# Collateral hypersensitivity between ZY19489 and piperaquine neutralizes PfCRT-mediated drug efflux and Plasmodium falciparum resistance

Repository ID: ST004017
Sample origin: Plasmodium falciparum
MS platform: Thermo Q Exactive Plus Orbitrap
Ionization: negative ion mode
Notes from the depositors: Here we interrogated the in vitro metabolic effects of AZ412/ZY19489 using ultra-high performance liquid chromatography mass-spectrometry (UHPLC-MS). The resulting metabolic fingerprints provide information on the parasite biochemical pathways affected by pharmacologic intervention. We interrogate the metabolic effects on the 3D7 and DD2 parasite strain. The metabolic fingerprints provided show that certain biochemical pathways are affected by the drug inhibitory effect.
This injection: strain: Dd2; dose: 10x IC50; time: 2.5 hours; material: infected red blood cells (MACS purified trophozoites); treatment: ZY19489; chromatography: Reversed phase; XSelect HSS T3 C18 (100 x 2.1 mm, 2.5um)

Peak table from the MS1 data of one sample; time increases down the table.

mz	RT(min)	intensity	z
459.288	20.31	8.5e4	-
373.235	20.31	8.2e4	-
337.323	20.31	7.5e4	-
393.248	20.31	7.0e4	-
301.250	20.32	7.7e4	-
338.198	20.33	7.9e4	-
398.219	20.33	7.5e4	-
455.277	20.33	7.1e4	-
358.239	20.34	1.5e5	-
398.234	20.34	1.2e5	-
397.238	20.34	1.0e5	-
408.296	20.34	8.7e4	-
274.145	20.34	7.3e4	-
310.239	20.35	5.9e5	1
464.303	20.35	4.6e5	1
281.224	20.35	3.3e5	-
263.166	20.35	2.2e5	-
571.167	20.35	2.2e5	1
368.201	20.35	1.8e5	-
426.323	20.35	1.2e5	-
268.229	20.35	8.9e4	-
366.285	20.35	8.8e4	-
315.255	20.35	8.0e4	-
486.392	20.35	7.5e4	-
383.264	20.35	7.5e4	-
373.250	20.35	7.3e4	-
352.264	20.35	6.6e4	-
465.298	20.36	5.2e5	1
294.208	20.36	3.3e5	-
291.161	20.36	2.5e5	-
345.282	20.36	1.2e5	-
416.265	20.36	1.1e5	-
745.504	20.36	8.5e4	-
265.193	20.36	7.9e4	-
415.261	20.36	7.0e4	-
656.560	20.36	6.7e4	-
338.271	20.37	3.0e5	1
453.298	20.38	3.3e5	1
424.344	20.38	2.8e5	1
429.370	20.38	2.5e5	1
294.244	20.38	2.4e5	-
361.250	20.38	2.1e5	-
329.282	20.38	1.7e5	-
445.321	20.38	1.4e5	-
367.213	20.38	1.1e5	-
254.249	20.38	9.8e4	-
429.253	20.38	9.6e4	-
358.280	20.38	8.9e4	-
476.357	20.38	8.5e4	-
323.271	20.38	8.0e4	-
441.253	20.38	7.6e4	-
431.305	20.38	7.1e4	-
482.332	20.38	6.5e4	-
448.308	20.39	3.8e5	1
484.376	20.39	2.2e5	1
285.208	20.39	2.0e5	-
332.201	20.39	1.8e5	-
556.470	20.39	1.5e5	-
378.266	20.39	1.5e5	-
370.345	20.39	1.4e5	-
434.292	20.39	1.4e5	-
377.258	20.39	1.4e5	-
313.239	20.39	1.3e5	-
460.333	20.39	1.1e5	-
341.282	20.39	1.0e5	-
386.292	20.39	9.4e4	-
275.166	20.39	9.4e4	-
508.413	20.39	9.0e4	-
339.302	20.39	8.1e4	-
307.203	20.39	7.8e4	-
334.198	20.39	6.4e4	-
370.264	20.42	5.0e5	1
465.370	20.42	4.8e5	1
405.254	20.42	2.3e5	-
334.287	20.42	1.4e5	-
380.293	20.42	1.1e5	-
430.301	20.42	9.1e4	-
407.250	20.42	8.0e4	-
496.413	20.42	6.7e4	-
447.336	20.42	6.5e4	-
387.243	20.43	4.7e5	1
413.104	20.43	3.7e5	1
385.344	20.43	2.4e5	1
473.125	20.43	9.0e4	-
359.271	20.43	6.9e4	-
408.276	20.44	5.2e5	1
412.271	20.44	4.0e5	1
277.229	20.44	2.2e5	-
434.256	20.44	2.1e5	-
386.271	20.44	1.1e5	-
484.449	20.44	9.1e4	-
330.265	20.44	8.7e4	-
286.239	20.44	8.4e4	-
343.297	20.44	7.9e4	-
446.292	20.45	3.5e5	1
407.281	20.45	2.5e5	-
302.190	20.45	2.5e5	1
456.426	20.45	1.6e5	-
257.213	20.45	1.1e5	-
487.319	20.45	1.1e5	-
268.156	20.45	9.7e4	-
550.485	20.45	9.6e4	-
398.211	20.45	8.8e4	-
467.302	20.45	8.7e4	-
497.324	20.45	8.6e4	-
473.279	20.45	7.9e4	-
386.211	20.45	7.6e4	-
485.279	20.45	6.7e4	-
390.266	20.46	3.9e5	1
537.428	20.46	2.9e5	1
309.255	20.46	2.8e5	-
375.236	20.46	2.5e5	-
426.243	20.46	2.0e5	-
345.232	20.46	2.0e5	-
347.211	20.46	1.8e5	-
505.329	20.46	1.2e5	-
492.334	20.46	1.0e5	-
388.282	20.46	8.0e4	-
347.229	20.46	7.3e4	-
431.313	20.46	6.4e4	-
376.233	20.47	5.3e5	1
424.271	20.47	4.2e5	-
414.243	20.47	1.1e5	-
312.266	20.47	7.3e4	-
453.262	20.47	7.1e4	-
313.222	20.47	7.0e4	-
509.324	20.47	6.9e4	-
462.287	20.47	6.5e4	-
491.314	20.48	1.4e5	-
387.266	20.48	7.1e4	-
416.277	20.48	3.2e5	-
466.293	20.48	2.0e5	-
308.200	20.48	1.6e5	-
443.313	20.48	1.3e5	-
554.455	20.48	1.2e5	-
417.254	20.48	7.6e4	-
382.280	20.48	7.5e4	-
624.497	20.48	7.3e4	-
399.360	20.48	6.9e4	-
449.352	20.48	6.4e4	-
455.423	20.49	5.0e5	-
461.303	20.49	3.7e5	1
403.297	20.49	2.9e5	1
383.329	20.49	1.6e5	-
529.348	20.49	1.3e5	-
474.263	20.49	1.0e5	-
459.300	20.49	1.0e5	-
401.267	20.49	1.0e5	-
425.275	20.49	9.0e4	-
346.224	20.49	8.7e4	-
517.440	20.49	6.7e4	-
267.197	20.49	6.5e4	-
371.292	20.50	4.0e5	1
401.282	20.50	1.0e5	-
473.397	20.50	9.8e4	-
444.309	20.50	8.1e4	-
417.290	20.50	7.9e4	-
442.338	20.50	7.7e4	-
476.303	20.50	6.7e4	-
437.339	20.51	3.0e5	1
360.219	20.51	1.8e5	-
277.181	20.51	1.5e5	-
495.454	20.51	1.2e5	-
630.561	20.51	9.6e4	-
312.255	20.51	7.6e4	-
469.402	20.52	2.9e5	1
398.256	20.52	2.2e5	-
305.176	20.52	1.8e5	-
410.303	20.52	8.7e4	-
444.390	20.52	6.8e4	-
419.256	20.52	6.8e4	-
416.302	20.54	1.8e5	-
466.318	20.54	7.9e4	-
433.249	20.54	7.3e4	-
544.470	20.54	7.2e4	-
486.428	20.54	6.6e4	-
257.166	20.55	9.7e4	-
398.275	20.55	8.7e4	-
407.269	20.55	8.6e4	-
393.248	20.55	6.7e4	-
465.334	20.56	4.5e5	1
466.366	20.56	2.8e5	1
333.232	20.56	2.1e5	-
297.255	20.56	1.4e5	-
519.345	20.56	8.3e4	-
307.159	20.57	4.5e5	1
262.182	20.57	4.2e5	1
525.428	20.57	8.9e4	-
407.263	20.57	7.0e4	-
385.272	20.58	3.6e5	1
375.243	20.58	3.3e5	-
422.292	20.58	2.8e5	1
339.266	20.58	2.6e5	1
408.259	20.58	1.2e5	-
377.240	20.58	1.1e5	-
457.329	20.58	1.0e5	-
417.298	20.58	1.0e5	-
324.255	20.58	8.5e4	-
360.255	20.58	7.3e4	-
420.277	20.59	3.8e5	1
441.290	20.59	1.4e5	-
436.319	20.59	8.9e4	-
441.254	20.59	7.8e4	-
381.313	20.59	7.1e4	-
482.397	20.59	6.7e4	-
465.298	20.60	5.4e5	1
336.255	20.60	3.7e5	1
422.340	20.60	2.8e5	1
298.239	20.60	2.1e5	-
414.335	20.60	1.2e5	-
482.313	20.60	1.1e5	-
364.262	20.60	9.6e4	-
458.269	20.60	9.2e4	-
315.255	20.61	1.1e5	-
508.413	20.61	8.9e4	-
335.212	20.62	2.4e5	-
491.350	20.62	1.4e5	-
337.209	20.62	7.5e4	-
260.046	20.62	6.5e4	-
405.314	20.63	2.3e5	-
494.397	20.63	1.8e5	1
375.279	20.63	7.4e4	-
480.345	20.63	6.5e4	-
554.528	20.64	3.3e5	1
333.227	20.64	1.7e5	-
380.293	20.64	8.5e4	-
552.475	20.64	7.6e4	-
257.213	20.64	7.4e4	-
531.345	20.64	6.6e4	-
440.258	20.65	6.0e5	1
464.303	20.65	4.3e5	-
374.235	20.65	2.5e5	1
467.277	20.65	2.1e5	1
328.287	20.65	1.8e5	-
507.345	20.65	1.1e5	-
352.214	20.65	9.9e4	-
410.365	20.65	9.0e4	-
368.245	20.66	5.2e5	1
441.371	20.66	2.2e5	-
254.177	20.66	2.1e5	-
363.266	20.66	1.5e5	-
372.276	20.66	1.4e5	-
429.277	20.66	8.0e4	-
443.269	20.66	6.5e4	-
393.350	20.67	5.9e5	1
254.249	20.67	2.6e5	-
423.287	20.67	2.5e5	1
415.355	20.67	2.1e5	-
469.329	20.67	1.3e5	-
429.326	20.67	1.3e5	-
492.407	20.67	1.1e5	-
267.197	20.67	9.9e4	-
397.308	20.68	6.0e5	1
378.230	20.68	4.5e5	1
407.293	20.68	3.8e5	1
313.182	20.68	1.2e5	-
326.198	20.68	9.6e4	-
295.240	20.68	8.3e4	-
425.339	20.69	5.8e5	1
475.319	20.69	2.3e5	1
469.285	20.69	1.1e5	-
373.264	20.69	1.0e5	-
493.329	20.70	2.2e5	1
366.266	20.70	2.2e5	-
372.240	20.70	1.1e5	-
392.282	20.70	7.8e4	-
471.264	20.70	6.8e4	-
442.374	20.70	6.7e4	-
362.271	20.71	2.8e5	1
401.259	20.71	1.6e5	-
400.308	20.71	1.2e5	-
437.376	20.71	1.1e5	-
536.408	20.71	6.9e4	-
398.292	20.72	2.5e5	1
445.279	20.72	1.9e5	-
399.360	20.72	1.0e5	-
345.240	20.72	9.1e4	-
285.227	20.72	8.2e4	-
477.371	20.72	8.1e4	-
374.247	20.72	6.7e4	-
352.323	20.72	6.6e4	-
305.176	20.73	4.8e5	1
446.275	20.73	3.7e5	-
484.413	20.73	3.1e5	1
479.314	20.73	2.6e5	1
441.407	20.73	2.0e5	-
290.177	20.73	1.3e5	-
369.313	20.73	1.2e5	-
269.224	20.73	1.1e5	-
334.203	20.73	8.9e4	-
358.240	20.73	7.8e4	-
466.293	20.73	7.4e4	-
425.275	20.73	6.8e4	-
460.308	20.74	4.9e5	1
439.274	20.74	2.6e5	1
389.282	20.74	1.6e5	1
535.376	20.74	1.1e5	-
403.274	20.74	1.1e5	-
382.276	20.74	9.5e4	-
426.287	20.74	8.9e4	-
299.223	20.74	8.7e4	-
436.263	20.74	8.5e4	-
446.292	20.74	7.1e4	-
433.357	20.75	1.7e5	-
263.166	20.75	7.9e4	-
482.405	20.77	2.9e5	-
397.381	20.77	7.6e4	-
467.386	20.78	1.6e5	-
390.339	20.78	1.5e5	-
346.261	20.78	1.2e5	-
468.345	20.78	8.6e4	-
453.290	20.78	8.0e4	-
533.433	20.78	7.7e4	-
407.270	20.78	6.6e4	-
271.228	20.79	5.3e5	1
477.334	20.79	3.1e5	1
323.235	20.79	2.7e5	1
256.192	20.79	2.2e5	-
344.224	20.79	1.6e5	-
676.164	20.79	1.3e5	1
365.318	20.79	9.5e4	-
420.324	20.79	6.4e4	-
420.361	20.80	1.9e5	1
473.219	20.80	9.6e4	-
648.169	20.80	8.8e4	-
433.321	20.80	8.5e4	-
524.444	20.80	7.9e4	-
454.330	20.80	7.2e4	-
459.324	20.80	6.9e4	-
452.303	20.80	3.4e5	1
401.303	20.80	3.2e5	1
438.287	20.80	2.8e5	1
329.246	20.80	1.1e5	-
480.298	20.80	8.4e4	-
382.297	20.80	7.5e4	-
363.303	20.80	7.0e4	-
474.263	20.80	6.7e4	-
555.531	20.80	6.6e4	-
428.258	20.81	4.2e5	1
392.245	20.81	2.0e5	1
451.355	20.81	1.9e5	1
455.277	20.81	1.1e5	-
332.260	20.81	1.1e5	-
331.240	20.81	1.0e5	-
460.248	20.81	9.5e4	-
261.198	20.81	9.0e4	-
556.434	20.81	7.7e4	-
461.324	20.81	6.8e4	-
258.208	20.81	6.7e4	-
549.356	20.81	6.7e4	-
457.285	20.82	1.4e5	-
428.322	20.82	9.7e4	-
400.271	20.82	9.0e4	-
454.338	20.82	8.0e4	-
283.240	20.82	6.6e4	-
424.344	20.83	6.1e5	1
440.314	20.83	1.8e5	-
452.339	20.84	2.1e5	-
297.244	20.84	1.6e5	-
367.297	20.84	1.2e5	-
393.313	20.84	1.2e5	-
333.256	20.84	8.6e4	-
329.282	20.84	6.8e4	-
353.282	20.85	5.3e5	1
385.344	20.85	5.1e5	1
252.161	20.85	3.1e5	1
360.240	20.85	2.9e5	1
498.429	20.85	1.9e5	1
485.280	20.85	1.3e5	-
403.238	20.85	1.1e5	-
447.362	20.85	8.6e4	-
388.251	20.85	7.7e4	-
470.397	20.85	7.0e4	-
345.255	20.85	6.6e4	-
348.255	20.86	6.2e5	1
449.303	20.86	6.2e5	-
414.335	20.86	5.1e5	1
390.290	20.86	1.3e5	-
493.366	20.86	1.0e5	-
523.376	20.87	5.5e5	1
404.282	20.87	5.1e5	1
415.355	20.87	2.0e5	1
354.313	20.87	1.5e5	-
464.303	20.88	5.8e5	1
429.298	20.88	4.2e5	1
346.240	20.88	3.5e5	1
440.258	20.88	2.3e5	1
269.249	20.88	2.1e5	-
362.247	20.88	9.5e4	-
473.360	20.88	8.2e4	-
388.227	20.88	8.2e4	-
337.258	20.88	6.8e4	-
414.315	20.88	6.5e4	-
453.343	20.88	6.4e4	-
357.277	20.89	5.1e5	1
450.287	20.89	3.0e5	1
361.264	20.89	1.9e5	-
272.224	20.89	1.3e5	-
325.287	20.89	1.3e5	-
489.334	20.89	1.2e5	-
